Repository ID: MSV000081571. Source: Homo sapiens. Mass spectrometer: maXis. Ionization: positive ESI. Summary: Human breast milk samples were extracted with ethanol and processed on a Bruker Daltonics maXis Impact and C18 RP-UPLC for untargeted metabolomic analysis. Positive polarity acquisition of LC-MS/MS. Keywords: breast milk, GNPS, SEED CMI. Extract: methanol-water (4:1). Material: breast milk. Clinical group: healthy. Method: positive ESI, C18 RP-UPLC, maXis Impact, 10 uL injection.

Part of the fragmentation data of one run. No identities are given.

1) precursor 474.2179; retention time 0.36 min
m/z (Th) | INTENSITY
----- | -----
86.0974 | 266
97.0284 | 25
127.0406 | 38
132.0784 | 37
132.1015 | 999
133.1039 | 39
145.0504 | 99
163.0603 | 116
280.0923 | 23

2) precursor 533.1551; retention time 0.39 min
m/z (Th) | INTENSITY
----- | -----
182.0342 | 138
191.0399 | 430
200.0440 | 225
263.0605 | 278
272.0657 | 463
281.0724 | 243
321.0497 | 135
344.0874 | 151
353.0914 | 399
362.0972 | 999

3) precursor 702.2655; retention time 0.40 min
m/z (Th) | INTENSITY
----- | -----
145.0496 | 215
163.0602 | 587
272.0654 | 130
281.0702 | 68
325.1134 | 263
343.1254 | 74
353.0915 | 201
362.0971 | 999
363.0992 | 80
365.1061 | 204

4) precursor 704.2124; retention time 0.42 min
m/z (Th) | INTENSITY
----- | -----
145.0496 | 34
163.0607 | 126
325.1127 | 39
353.0913 | 30
362.0966 | 252
363.1006 | 24
365.1059 | 999
366.1096 | 62

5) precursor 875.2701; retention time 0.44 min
m/z (Th) | INTENSITY
----- | -----
353.0915 | 54
362.0970 | 999
363.0974 | 71
533.1533 | 111
533.6578 | 43

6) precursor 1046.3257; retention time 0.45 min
m/z (Th) | INTENSITY
----- | -----
163.0607 | 47
325.1134 | 60
343.1216 | 44
362.0963 | 999
363.1005 | 70
364.0975 | 30
365.1039 | 163
533.1550 | 444
533.6563 | 179
534.1583 | 68

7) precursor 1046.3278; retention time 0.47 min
m/z (Th) | INTENSITY
----- | -----
163.0598 | 49
325.1136 | 25
343.1214 | 35
362.0970 | 999
363.0984 | 65
364.0925 | 21
365.1068 | 172
533.1546 | 365
533.6575 | 127
534.1596 | 39

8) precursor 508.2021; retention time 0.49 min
m/z (Th) | INTENSITY
----- | -----
120.0809 | 999
121.0845 | 91
131.0490 | 68
145.0502 | 63
149.0601 | 73
163.0620 | 36
166.0856 | 738
167.0903 | 91
264.0658 | 27
365.1075 | 95

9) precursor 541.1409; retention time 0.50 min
m/z (Th) | INTENSITY
----- | -----
190.0175 | 112
216.9833 | 238
271.0395 | 106
277.0000 | 999
278.0074 | 137
295.0105 | 221
352.0719 | 123
370.0863 | 156
379.0299 | 487
397.0439 | 357

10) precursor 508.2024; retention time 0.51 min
m/z (Th) | INTENSITY
----- | -----
103.0541 | 32
120.0805 | 999
121.0872 | 73
131.0489 | 57
149.0592 | 42
163.0588 | 33
166.0863 | 802
167.0879 | 34
264.0704 | 36
365.1059 | 175

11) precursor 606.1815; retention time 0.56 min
m/z (Th) | INTENSITY
----- | -----
200.0452 | 425
255.0624 | 160
263.0575 | 221
272.0727 | 342
279.0431 | 219
321.0503 | 153
353.0916 | 790
362.0948 | 999
365.1131 | 159
435.1303 | 256

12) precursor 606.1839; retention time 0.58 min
m/z (Th) | INTENSITY
----- | -----
191.0399 | 213
263.0640 | 205
264.0720 | 241
272.0668 | 202
273.0695 | 156
281.0697 | 138
353.0927 | 239
362.0976 | 999
365.1089 | 128
435.1274 | 289

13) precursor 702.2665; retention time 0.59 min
m/z (Th) | INTENSITY
----- | -----
145.0494 | 100
163.0606 | 433
272.0653 | 82
281.0652 | 47
325.1130 | 152
343.1225 | 60
353.0914 | 164
362.0973 | 999
363.1043 | 64
365.1050 | 182

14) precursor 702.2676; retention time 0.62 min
m/z (Th) | INTENSITY
----- | -----
145.0498 | 149
163.0600 | 370
272.0656 | 129
281.0692 | 57
325.1119 | 210
343.1219 | 47
353.0916 | 167
362.0975 | 999
363.0996 | 59
365.1054 | 195

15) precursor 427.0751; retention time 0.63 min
m/z (Th) | INTENSITY
----- | -----
159.0000 | 78
161.0151 | 73
189.0108 | 88
191.0432 | 107
207.0182 | 102
219.0179 | 189
237.0273 | 101
261.0302 | 410
279.0395 | 999
280.0439 | 61

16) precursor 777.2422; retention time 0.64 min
m/z (Th) | INTENSITY
----- | -----
277.0073 | 162
353.0890 | 113
362.0967 | 999
363.0951 | 144
397.0429 | 248
415.0552 | 92
433.0221 | 397
434.0229 | 139
435.0227 | 93
435.1254 | 985

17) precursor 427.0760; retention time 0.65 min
m/z (Th) | INTENSITY
----- | -----
158.9957 | 199
170.9970 | 148
179.0196 | 109
182.0305 | 142
185.0122 | 139
189.0154 | 110
219.0171 | 266
261.0308 | 609
261.0612 | 122
279.0388 | 999

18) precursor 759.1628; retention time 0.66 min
m/z (Th) | INTENSITY
----- | -----
261.0284 | 466
279.0392 | 747
321.0493 | 999
365.1047 | 183
417.0418 | 340
419.0527 | 181
435.0577 | 646
483.1012 | 980
484.1095 | 179
603.1412 | 388

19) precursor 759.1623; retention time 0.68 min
m/z (Th) | INTENSITY
----- | -----
261.0305 | 172
279.0413 | 382
321.0490 | 999
417.0462 | 605
419.0389 | 177
435.0571 | 248
483.1015 | 927
484.1025 | 322
543.1273 | 169
603.1389 | 534

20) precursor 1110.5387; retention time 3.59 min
m/z (Th) | INTENSITY
----- | -----
183.1461 | 120
189.1209 | 104
211.1441 | 238
268.1678 | 86
286.1751 | 999
287.1834 | 94
961.4243 | 70
1038.9999 | 110
1039.7443 | 70
1092.0350 | 60

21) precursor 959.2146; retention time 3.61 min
m/z (Th) | INTENSITY
----- | -----
183.1502 | 280
184.1509 | 51
189.1245 | 54
211.1441 | 243
212.1470 | 39
286.1767 | 999
287.1797 | 153
385.2439 | 58
858.9023 | 57
859.1609 | 38

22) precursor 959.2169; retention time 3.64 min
m/z (Th) | INTENSITY
----- | -----
183.1496 | 199
189.1231 | 75
211.1435 | 208
286.1764 | 999
287.1788 | 137
385.2448 | 37
858.3918 | 32
858.6575 | 33
858.8962 | 51
859.4044 | 45

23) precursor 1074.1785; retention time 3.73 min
m/z (Th) | INTENSITY
----- | -----
183.1502 | 156
189.1230 | 65
211.1419 | 159
212.1478 | 59
286.1774 | 999
287.1790 | 260
940.0900 | 68
978.7948 | 79
979.1317 | 55
979.4519 | 100

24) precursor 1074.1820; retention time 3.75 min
m/z (Th) | INTENSITY
----- | -----
183.1479 | 97
189.1209 | 77
211.1473 | 252
244.0909 | 61
286.1766 | 999
287.1826 | 167
385.2504 | 83
846.0536 | 60
896.4013 | 65
979.1392 | 62

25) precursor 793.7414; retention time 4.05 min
m/z (Th) | INTENSITY
----- | -----
183.1476 | 306
211.1441 | 265
213.0867 | 999
284.1236 | 511
339.2035 | 212
514.1768 | 343
717.0532 | 316
756.4149 | 226
763.9194 | 764
764.4314 | 466

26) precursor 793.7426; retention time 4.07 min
m/z (Th) | INTENSITY
----- | -----
183.1500 | 254
211.1471 | 209
213.0873 | 999
214.0905 | 192
284.1236 | 467
339.2005 | 426
514.1814 | 478
717.0560 | 360
763.9184 | 641
764.4267 | 538

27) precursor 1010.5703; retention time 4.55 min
m/z (Th) | INTENSITY
----- | -----
136.0753 | 634
169.1337 | 536
197.1313 | 975
211.1433 | 521
325.1875 | 999
396.2283 | 734
426.2329 | 493
509.3073 | 601
572.3311 | 549
933.5134 | 475

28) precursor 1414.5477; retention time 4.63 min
m/z (Th) | INTENSITY
----- | -----
183.1496 | 762
185.1635 | 465
211.1440 | 485
213.1586 | 718
226.1183 | 508
310.2127 | 999
354.1751 | 333
423.2987 | 579
453.2483 | 516
1414.5497 | 466

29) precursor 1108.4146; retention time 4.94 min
m/z (Th) | INTENSITY
----- | -----
211.1409 | 149
226.1183 | 473
248.1258 | 121
323.1711 | 113
345.1770 | 999
408.2615 | 141
436.2551 | 450
555.3129 | 212
780.4285 | 165
781.4299 | 110

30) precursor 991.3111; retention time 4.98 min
m/z (Th) | INTENSITY
----- | -----
168.0654 | 214
183.1515 | 448
211.1462 | 401
226.1184 | 999
227.1208 | 193
340.1791 | 216
354.1783 | 211
453.2426 | 202
470.2398 | 207
511.2836 | 189

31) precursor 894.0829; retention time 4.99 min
m/z (Th) | INTENSITY
----- | -----
115.0890 | 272
169.1361 | 264
183.1490 | 590
198.1244 | 400
211.1420 | 488
226.1176 | 999
227.1164 | 186
323.1696 | 197
436.2515 | 212
438.2313 | 251

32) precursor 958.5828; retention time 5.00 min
m/z (Th) | INTENSITY
----- | -----
136.0760 | 189
183.1494 | 440
198.1239 | 230
211.1435 | 370
226.1189 | 999
323.1722 | 192
354.1771 | 165
436.2577 | 183
453.2433 | 211
716.3533 | 204

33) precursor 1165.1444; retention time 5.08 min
m/z (Th) | INTENSITY
----- | -----
183.1478 | 347
211.1457 | 404
226.1183 | 999
323.1701 | 245
327.1687 | 291
345.1787 | 459
436.2569 | 439
598.2949 | 219
624.3781 | 205
640.3832 | 237

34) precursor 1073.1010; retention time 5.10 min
m/z (Th) | INTENSITY
----- | -----
183.1511 | 493
198.1237 | 202
211.1449 | 339
226.1189 | 999
323.1753 | 258
327.1709 | 213
436.2509 | 319
598.3013 | 189
624.3737 | 215
640.3795 | 206

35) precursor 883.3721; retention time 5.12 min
m/z (Th) | INTENSITY
----- | -----
169.1336 | 236
183.1489 | 672
198.1244 | 404
211.1459 | 497
217.1333 | 167
226.1198 | 999
260.1057 | 170
323.1734 | 270
452.2967 | 138
453.2416 | 175

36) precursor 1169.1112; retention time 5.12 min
m/z (Th) | INTENSITY
----- | -----
120.0826 | 239
183.1492 | 551
211.1454 | 657
226.1192 | 999
323.1774 | 279
339.2045 | 264
354.1786 | 316
436.2560 | 513
624.3799 | 287
640.3826 | 319

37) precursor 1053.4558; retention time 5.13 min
m/z (Th) | INTENSITY
----- | -----
183.1472 | 640
203.1233 | 389
211.1457 | 360
226.1194 | 999
323.1721 | 266
354.1798 | 357
426.2368 | 302
436.2534 | 354
511.2887 | 339
624.3754 | 351

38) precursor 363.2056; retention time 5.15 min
m/z (Th) | INTENSITY
----- | -----
176.9340 | 22
183.0690 | 76
201.0778 | 81
219.0900 | 313
225.9578 | 22
237.0997 | 999
238.0266 | 22
238.1011 | 144
239.1062 | 25
255.1103 | 113

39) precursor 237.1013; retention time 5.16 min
m/z (Th) | INTENSITY
----- | -----
114.9745 | 30
128.9838 | 36
131.0003 | 29
149.0064 | 44
163.0274 | 46
183.0680 | 115
201.0780 | 147
219.0885 | 207
220.0987 | 52
237.1004 | 999

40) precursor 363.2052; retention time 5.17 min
m/z (Th) | INTENSITY
----- | -----
99.9957 | 49
183.0715 | 63
189.1646 | 54
201.0790 | 102
207.0302 | 54
219.0913 | 229
227.9758 | 48
237.1017 | 999
238.1054 | 247
255.1084 | 67

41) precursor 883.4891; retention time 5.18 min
m/z (Th) | INTENSITY
----- | -----
183.1494 | 318
197.1297 | 149
198.1251 | 171
211.1435 | 340
226.1182 | 999
379.1976 | 170
410.2412 | 167
484.2466 | 195
507.2222 | 177
624.3737 | 159

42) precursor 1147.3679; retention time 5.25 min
m/z (Th) | INTENSITY
----- | -----
183.1486 | 271
197.1295 | 352
203.1195 | 372
211.1447 | 448
226.1180 | 999
323.1706 | 342
339.2031 | 222
354.1783 | 252
436.2511 | 335
729.3992 | 217

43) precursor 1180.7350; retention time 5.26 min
m/z (Th) | INTENSITY
----- | -----
169.0960 | 245
183.1487 | 367
198.1242 | 211
211.1435 | 474
226.1185 | 999
268.1679 | 215
367.2344 | 225
410.2390 | 218
436.2566 | 333
480.3183 | 216

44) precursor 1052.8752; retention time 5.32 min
m/z (Th) | INTENSITY
----- | -----
169.1335 | 210
183.1490 | 371
198.1224 | 201
207.1132 | 160
211.1428 | 370
226.1197 | 999
323.1717 | 203
354.1801 | 172
436.2537 | 270
453.2472 | 230

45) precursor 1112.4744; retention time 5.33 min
m/z (Th) | INTENSITY
----- | -----
183.1502 | 391
198.1241 | 294
211.1451 | 494
226.1189 | 999
268.1658 | 220
436.2553 | 309
453.2433 | 316
511.2838 | 213
566.3282 | 225
911.5036 | 200

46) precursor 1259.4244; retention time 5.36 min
m/z (Th) | INTENSITY
----- | -----
183.1473 | 371
198.1236 | 342
211.1434 | 432
226.1200 | 999
268.1613 | 393
363.1726 | 307
436.2553 | 494
511.2879 | 402
566.3278 | 335
624.3671 | 293

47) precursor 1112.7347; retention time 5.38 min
m/z (Th) | INTENSITY
----- | -----
169.1329 | 182
183.1489 | 409
211.1449 | 263
226.1191 | 999
268.1667 | 280
323.1698 | 183
340.1689 | 186
410.2396 | 212
436.2525 | 259
453.2399 | 236

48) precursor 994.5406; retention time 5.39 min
m/z (Th) | INTENSITY
----- | -----
169.1315 | 228
183.1500 | 597
197.1281 | 269
211.1427 | 495
226.1209 | 999
339.2028 | 272
367.2296 | 234
410.2383 | 312
436.2545 | 332
624.3682 | 263

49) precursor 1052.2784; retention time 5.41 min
m/z (Th) | INTENSITY
----- | -----
115.0885 | 192
183.1495 | 303
197.1280 | 193
198.1243 | 229
211.1452 | 513
226.1188 | 999
354.1757 | 239
367.2338 | 222
436.2590 | 301
889.5499 | 180

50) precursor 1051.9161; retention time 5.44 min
m/z (Th) | INTENSITY
----- | -----
169.1342 | 209
183.1481 | 559
211.1458 | 502
217.1315 | 236
226.1180 | 999
323.1725 | 265
354.1742 | 290
436.2483 | 209
453.2493 | 214
624.3681 | 306

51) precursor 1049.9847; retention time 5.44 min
m/z (Th) | INTENSITY
----- | -----
183.1524 | 330
198.1272 | 354
211.1449 | 537
226.1169 | 999
268.1658 | 318
323.1706 | 425
408.2565 | 258
410.2402 | 306
436.2603 | 427
453.2544 | 282

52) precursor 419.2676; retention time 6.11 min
m/z (Th) | INTENSITY
----- | -----
211.1000 | 150
212.0966 | 31
229.1115 | 200
230.1176 | 29
247.1220 | 759
248.1232 | 56
265.1330 | 999
266.1342 | 108
267.1279 | 39
283.1446 | 125

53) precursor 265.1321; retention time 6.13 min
m/z (Th) | INTENSITY
----- | -----
123.0524 | 32
173.0446 | 38
199.0616 | 37
211.0984 | 197
229.1118 | 157
230.1176 | 54
247.1242 | 515
248.1358 | 32
265.1315 | 999

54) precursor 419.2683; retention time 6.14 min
m/z (Th) | INTENSITY
----- | -----
124.9959 | 61
229.1118 | 296
247.1209 | 931
265.1337 | 999
266.1378 | 100
283.0203 | 104
283.1415 | 224
337.0383 | 62
359.0723 | 67
401.2645 | 102

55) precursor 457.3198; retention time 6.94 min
m/z (Th) | INTENSITY
----- | -----
239.1327 | 109
257.1427 | 221
258.1460 | 28
275.1530 | 999
276.1562 | 85
277.1875 | 44
293.1625 | 366
294.1670 | 45
311.1723 | 77

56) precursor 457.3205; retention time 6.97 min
m/z (Th) | INTENSITY
----- | -----
239.1347 | 114
257.1423 | 380
275.1531 | 999
276.1570 | 101
277.1884 | 105
293.1638 | 497
293.2592 | 29
294.1643 | 65
300.2017 | 28
311.1725 | 46

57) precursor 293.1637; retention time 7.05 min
m/z (Th) | INTENSITY
----- | -----
134.0271 | 49
159.1154 | 50
189.0436 | 55
239.1306 | 209
253.1169 | 52
257.1400 | 228
275.1518 | 999
276.1552 | 235
277.1561 | 68
293.1651 | 390

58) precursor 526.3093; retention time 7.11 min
m/z (Th) | INTENSITY
----- | -----
104.1057 | 89
173.0205 | 146
184.0735 | 303
234.9908 | 64
303.1857 | 110
341.3061 | 999
342.3063 | 207
354.3097 | 96
465.2394 | 130
524.3688 | 113

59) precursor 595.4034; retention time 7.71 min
m/z (Th) | INTENSITY
----- | -----
301.2019 | 34
317.1815 | 680
318.1832 | 160
335.1901 | 999
336.1947 | 165
337.1960 | 27
339.1850 | 23
353.1956 | 26

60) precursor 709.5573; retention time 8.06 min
m/z (Th) | INTENSITY
----- | -----
184.0733 | 150
189.0059 | 37
337.1651 | 113
349.2087 | 29
353.2672 | 873
354.2697 | 168
377.2617 | 37
379.2831 | 999
380.2847 | 313
426.3185 | 46

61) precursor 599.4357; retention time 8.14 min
m/z (Th) | INTENSITY
----- | -----
319.1960 | 189
320.1965 | 93
321.2257 | 38
322.2310 | 20
337.2054 | 999
338.2080 | 289
339.2364 | 25
355.2184 | 271
356.2198 | 26
357.2228 | 21

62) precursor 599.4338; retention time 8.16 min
m/z (Th) | INTENSITY
----- | -----
319.1955 | 239
320.2007 | 58
337.2057 | 999
338.2094 | 192
339.2121 | 47
355.2159 | 179
356.2173 | 49

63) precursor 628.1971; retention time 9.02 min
m/z (Th) | INTENSITY
----- | -----
223.0643 | 602
225.0459 | 391
285.0116 | 266
299.0626 | 551
300.0588 | 140
355.0700 | 999
356.0719 | 332
357.0685 | 213
359.0287 | 418
371.1039 | 187

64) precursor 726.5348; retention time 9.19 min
m/z (Th) | INTENSITY
----- | -----
175.1318 | 269
184.0717 | 999
186.1246 | 249
337.2764 | 437
363.2877 | 395
365.1030 | 241
371.2386 | 238
389.2478 | 256
505.3319 | 248
621.4177 | 222

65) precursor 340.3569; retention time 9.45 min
m/z (Th) | INTENSITY
----- | -----
88.0776 | 88
179.2173 | 42
184.0727 | 76
220.1259 | 40
264.2696 | 64
268.2982 | 34
295.1322 | 38
338.3379 | 47
340.3584 | 999

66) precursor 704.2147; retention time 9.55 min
m/z (Th) | INTENSITY
----- | -----
184.0737 | 421
223.0662 | 418
225.0477 | 231
285.0141 | 375
299.0658 | 447
339.2885 | 443
355.0725 | 999
356.0705 | 401
357.0698 | 222
359.0296 | 684

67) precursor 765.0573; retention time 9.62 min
m/z (Th) | INTENSITY
----- | -----
120.9664 | 96
164.0082 | 196
175.1273 | 72
184.0726 | 999
185.0751 | 95
310.2199 | 75
603.5394 | 127
604.5348 | 70
625.5103 | 132
627.5375 | 70

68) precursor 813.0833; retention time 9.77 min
m/z (Th) | INTENSITY
----- | -----
117.0902 | 133
184.0736 | 999
233.1781 | 65
447.2909 | 115
505.3346 | 108
563.3821 | 93
621.4172 | 69
679.4537 | 65
737.5007 | 76
738.5004 | 71

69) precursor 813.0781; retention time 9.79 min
m/z (Th) | INTENSITY
----- | -----
117.0922 | 69
157.1279 | 145
184.0751 | 999
233.1735 | 75
291.2203 | 67
447.2866 | 90
505.3336 | 213
563.3773 | 99
679.4706 | 85
738.4969 | 67

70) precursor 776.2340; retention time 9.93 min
m/z (Th) | INTENSITY
----- | -----
223.0652 | 338
225.0442 | 186
299.0623 | 556
355.0722 | 999
356.0704 | 289
357.0688 | 205
359.0300 | 402
371.0986 | 204
373.0824 | 166
429.0850 | 168

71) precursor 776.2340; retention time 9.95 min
m/z (Th) | INTENSITY
----- | -----
223.0647 | 279
225.0468 | 157
285.0121 | 265
299.0615 | 455
355.0702 | 999
356.0688 | 312
357.0666 | 208
359.0306 | 440
371.1042 | 258
429.0924 | 202

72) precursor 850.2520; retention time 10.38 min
m/z (Th) | INTENSITY
----- | -----
223.0638 | 165
225.0461 | 257
285.0090 | 235
299.0647 | 555
355.0699 | 999
356.0697 | 369
357.0675 | 216
359.0280 | 383
371.1054 | 285
429.0890 | 190
